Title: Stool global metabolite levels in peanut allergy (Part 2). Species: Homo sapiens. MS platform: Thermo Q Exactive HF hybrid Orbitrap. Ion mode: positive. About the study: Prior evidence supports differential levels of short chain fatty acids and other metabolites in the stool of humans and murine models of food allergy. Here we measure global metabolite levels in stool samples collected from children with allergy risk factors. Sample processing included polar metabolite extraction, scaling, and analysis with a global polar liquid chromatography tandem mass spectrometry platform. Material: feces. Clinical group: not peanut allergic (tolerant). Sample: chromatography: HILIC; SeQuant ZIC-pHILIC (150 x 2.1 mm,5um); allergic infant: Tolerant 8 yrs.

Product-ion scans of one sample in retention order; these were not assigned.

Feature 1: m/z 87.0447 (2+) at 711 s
96.235,5;
87.045,999;
81.852,6;
81.772,6;
78.331,5;
78.257,6;
78.231,5;
70.038,106;
69.034,8

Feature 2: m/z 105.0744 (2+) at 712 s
105.074,64;
88.048,999;
87.064,248;
87.045,94;
70.038,269;
69.034,35

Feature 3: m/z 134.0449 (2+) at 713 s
134.045,77;
116.071,111;
116.034,111;
99.045,23;
98.061,93;
90.056,32;
88.040,721;
74.024,999;
72.045,35;
71.050,39;
70.066,24;
70.029,42

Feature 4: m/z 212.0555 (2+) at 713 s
212.057,999;
194.045,21;
168.067,49;
166.050,62;
123.011,65;
122.060,32;
96.045,271;
90.092,67;
88.076,45;
73.029,16;
72.082,81;
70.066,22;
68.050,18;
59.050,17;
58.066,105

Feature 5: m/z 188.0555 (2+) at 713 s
188.055,30;
170.045,64;
142.050,999;
114.055,319;
96.045,40;
84.045,213;
68.050,241

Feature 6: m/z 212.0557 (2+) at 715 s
212.056,999;
168.066,47;
166.050,68;
123.011,72;
122.060,47;
96.045,261;
90.092,55;
88.076,45;
72.081,74;
68.050,22;
59.050,19;
58.066,99;
55.019,21

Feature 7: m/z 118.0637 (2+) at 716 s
101.060,999;
100.076,316;
83.050,177;
82.066,37;
72.081,47;
59.050,117;
56.050,368;
55.055,508

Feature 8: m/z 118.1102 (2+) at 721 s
101.060,999;
100.076,340;
83.050,184;
82.066,35;
72.082,54;
59.050,118;
56.050,361;
55.055,502

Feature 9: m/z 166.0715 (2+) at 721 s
153.665,33;
149.045,41;
131.049,36;
121.781,35;
120.081,999;
103.055,139;
103.040,440;
86.364,39;
79.021,34;
78.956,39;
77.942,31;
75.790,37;
75.696,37;
75.630,39;
75.045,51;
74.025,51;
72.514,40;
58.934,32

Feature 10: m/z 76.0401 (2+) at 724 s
86.865,26;
86.858,32;
83.114,25;
83.044,28;
79.536,26;
79.506,24;
79.476,25;
79.470,24;
79.465,22;
76.040,999;
73.014,25;
72.987,29;
70.700,22;
70.066,30;
70.041,27;
70.037,28;
67.266,29;
67.262,22

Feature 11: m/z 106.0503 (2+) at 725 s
106.050,65;
88.040,145;
70.029,26;
60.045,999

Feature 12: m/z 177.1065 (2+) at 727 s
177.106,63;
160.080,999;
159.077,71;
117.074,44;
116.090,83;
115.059,40;
114.075,219;
113.071,58;
71.069,446;
70.066,316

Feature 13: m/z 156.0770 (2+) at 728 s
156.077,352;
110.072,999;
95.061,60;
93.045,87;
83.061,157;
82.053,45

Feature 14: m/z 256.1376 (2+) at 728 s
256.138,999;
131.090,347;
130.086,363;
127.059,221;
126.055,251;
109.048,87;
108.045,105;
85.085,449;
84.081,697;
68.059,20;
67.055,43;
56.050,51

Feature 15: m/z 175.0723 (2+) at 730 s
175.072,999;
158.081,232;
157.097,105;
157.061,545;
134.045,145;
130.050,215;
129.066,234;
116.071,99;
115.087,347;
112.076,82;
111.056,120;
88.040,98;
84.082,202;
84.045,465;
83.061,173;
74.024,104;
70.066,309;
56.050,154

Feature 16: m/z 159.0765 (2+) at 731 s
159.077,328;
116.071,35;
115.087,85;
114.055,144;
113.071,664;
86.061,28;
70.066,999

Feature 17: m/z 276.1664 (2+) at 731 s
276.167,999;
259.140,56;
258.155,18;
258.109,37;
232.141,59;
217.119,18;
175.119,114;
158.093,38;
144.077,23;
116.071,32;
112.087,28;
100.051,16;
74.072,24;
74.061,69;
72.082,25;
70.066,257;
60.056,44;
56.050,37

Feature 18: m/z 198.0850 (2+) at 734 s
198.085,999;
181.059,242;
180.074,20;
162.073,6;
155.079,119;
153.063,268;
138.053,239;
137.069,10;
82.662,6;
78.945,6;
78.873,6

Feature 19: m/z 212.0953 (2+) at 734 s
212.095,999;
168.069,11;
123.011,35;
96.045,8;
90.092,28;
88.076,30;
72.082,41;
70.066,7;
59.050,10;
58.066,60

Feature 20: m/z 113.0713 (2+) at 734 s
113.071,210;
86.061,58;
70.066,999;
68.050,30

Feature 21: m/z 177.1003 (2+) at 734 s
160.080,999;
159.077,57;
117.074,46;
116.090,79;
115.059,41;
114.075,223;
113.071,58;
71.069,412;
70.066,290

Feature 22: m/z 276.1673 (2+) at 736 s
276.166,999;
259.139,47;
258.156,19;
258.109,40;
232.141,54;
186.087,23;
175.119,116;
158.093,35;
144.077,37;
116.071,28;
112.087,25;
100.051,18;
74.072,35;
74.061,73;
72.081,21;
70.066,258;
60.056,56;
56.050,34

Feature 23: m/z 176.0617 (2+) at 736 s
159.077,999;
116.071,49;
115.087,97;
114.055,46;
113.071,283;
70.066,638

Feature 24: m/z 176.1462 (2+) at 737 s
159.077,999;
116.071,57;
115.087,103;
114.055,47;
113.071,276;
70.066,478

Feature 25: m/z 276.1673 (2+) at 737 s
276.166,999;
259.141,61;
258.156,20;
258.109,38;
232.141,52;
186.087,33;
175.119,101;
158.093,39;
144.077,27;
116.071,28;
112.087,21;
84.081,24;
84.045,12;
74.072,45;
74.061,75;
70.066,248;
60.057,42;
56.051,39

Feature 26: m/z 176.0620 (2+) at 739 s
159.077,999;
116.071,51;
115.087,114;
114.055,49;
113.071,271;
70.066,697

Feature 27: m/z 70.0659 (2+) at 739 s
89.912,8;
86.364,6;
85.872,7;
85.831,6;
85.826,6;
82.097,7;
82.074,6;
82.055,6;
78.562,7;
78.546,6;
78.527,8;
77.942,7;
75.284,6;
75.255,6;
75.239,6;
75.223,6;
70.066,999;
68.050,7

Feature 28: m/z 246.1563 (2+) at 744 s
246.156,999;
229.130,82;
228.146,10;
211.118,19;
187.108,30;
186.124,18;
186.087,6;
175.119,164;
158.092,55;
157.109,6;
116.071,33;
115.087,19;
114.067,62;
112.087,22;
72.082,18;
71.050,6;
70.066,280;
60.057,52

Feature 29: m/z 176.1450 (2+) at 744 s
159.077,999;
116.071,54;
115.087,84;
114.055,49;
113.071,300;
70.066,679

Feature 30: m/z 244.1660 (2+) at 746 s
244.166,552;
227.139,72;
226.155,85;
209.128,35;
147.113,81;
129.102,146;
116.071,65;
101.108,131;
84.081,999;
70.066,85;
56.050,53
